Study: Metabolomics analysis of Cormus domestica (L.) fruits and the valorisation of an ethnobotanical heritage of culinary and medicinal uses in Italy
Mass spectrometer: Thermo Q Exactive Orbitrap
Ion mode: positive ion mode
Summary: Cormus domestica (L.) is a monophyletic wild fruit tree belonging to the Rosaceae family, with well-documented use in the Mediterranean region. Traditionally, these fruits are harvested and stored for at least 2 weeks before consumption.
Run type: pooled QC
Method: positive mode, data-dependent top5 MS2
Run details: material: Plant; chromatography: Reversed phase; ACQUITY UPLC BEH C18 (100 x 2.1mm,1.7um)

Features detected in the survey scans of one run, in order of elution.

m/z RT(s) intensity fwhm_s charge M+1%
258.1698 333 1.4e6 4 - -
631.1257 333 9.8e5 3 - -
626.1708 333 8.8e5 3 - -
621.1784 333 7.3e5 3 - -
359.1673 333 6.7e5 5 - -
325.1255 334 1.1e6 5 - -
285.1679 334 7.8e5 9 - -
348.2014 334 6.8e5 6 - -
315.1798 334 6.2e5 5 - -
126.9813 335 3.6e6 119 - -
153.1272 335 2.8e6 5 - -
271.1513 335 2.2e6 5 - -
135.9817 335 1.8e6 200 - -
128.9795 335 1.6e6 94 - -
129.0908 335 1.4e6 5 - -
243.0757 335 1.3e6 3 - -
371.1470 335 1.1e6 3 - -
235.0937 335 1.1e6 4 - -
383.1672 335 7.3e5 9 - -
342.1602 335 7.3e5 7 - -
249.1094 336 2.2e6 4 - -
211.0936 336 2.0e6 5 - -
343.1724 336 1.2e6 15 - -
140.0680 336 1.1e6 29 - -
272.1853 336 8.0e5 4 - -
257.1719 337 1.5e6 4 - -
115.0388 337 1.4e6 12 - -
415.1934 337 1.4e6 4 - -
435.1281 337 1.4e6 3 - -
295.1514 338 6.5e6 3 - -
341.1568 338 4.7e6 7 - -
318.2272 338 2.4e6 3 - -
437.1438 338 2.1e6 3 - -
336.2013 338 1.2e6 6 - -
364.2324 338 9.9e5 7 - -
241.1432 338 7.9e5 11 - -
357.1306 338 5.6e5 4 - -
395.1673 338 5.7e6 4 1 18
277.1408 338 1.5e6 5 - -
332.2581 338 1.4e6 2 - -
255.1587 338 1.3e6 5 - -
339.7672 338 1.2e6 3 - -
193.1224 338 1.2e6 5 - -
103.0752 338 1.2e6 79 - -
133.1010 338 1.1e6 17 - -
161.0595 338 1.1e6 50 - -
93.0697 338 9.6e5 5 - -
331.1726 338 7.9e5 3 - -
211.1321 338 7.7e5 7 - -
300.2167 338 6.9e5 8 - -
482.2590 339 6.8e5 3 - -
229.0745 340 4.7e6 4 - -
83.0854 340 2.6e6 4 - -
352.2326 340 2.6e6 5 - -
487.2145 340 2.2e6 7 1 24
324.2014 340 2.1e6 4 - -
253.0409 340 1.7e6 3 - -
511.1693 340 1.2e6 3 - -
387.1986 340 1.2e6 16 - -
255.0379 340 1.0e6 3 - -
251.0887 340 9.1e5 4 - -
345.1307 340 9.1e5 7 - -
261.1095 340 7.4e5 11 - -
174.1486 340 6.1e5 10 - -
325.1127 340 5.8e5 3 - -
71.0490 340 5.4e5 5 - -
243.1701 341 4.9e6 3 - -
416.3053 341 3.1e6 3 2 43
405.3143 341 2.7e6 3 - -
507.2044 341 1.2e6 3 - -
252.2166 341 8.0e5 11 - -
165.0909 341 7.8e5 11 - -
229.1407 342 6.1e6 11 1 10
129.1272 342 2.4e6 4 - -
309.1905 342 2.3e6 3 - -
111.1167 342 2.2e6 4 - -
207.1588 342 1.7e6 10 - -
173.1534 342 1.6e6 5 - -
147.1377 342 1.5e6 4 - -
255.0986 342 1.1e6 3 - -
488.2694 342 1.1e6 3 - -
191.1639 342 6.3e5 3 - -
155.1428 342 5.3e5 4 - -
213.1456 342 3.2e6 5 1 14
231.1588 342 2.8e6 3 - -
427.1571 342 8.6e5 3 - -
371.1673 344 3.7e6 7 1 15
249.1094 344 2.8e6 4 - -
181.0829 344 1.5e6 8 - -
325.1619 344 1.0e6 25 - -
636.4307 344 9.3e5 3 - -
385.1828 344 9.3e5 10 - -
435.0917 344 8.6e5 3 - -
443.2247 344 6.5e5 8 - -
292.2268 345 4.4e6 3 - -
227.1275 345 2.5e6 5 - -
272.1853 345 8.5e5 5 - -
545.1987 346 3.0e6 3 - -
318.2272 346 2.8e6 7 1 19
267.1200 346 2.2e6 5 - -
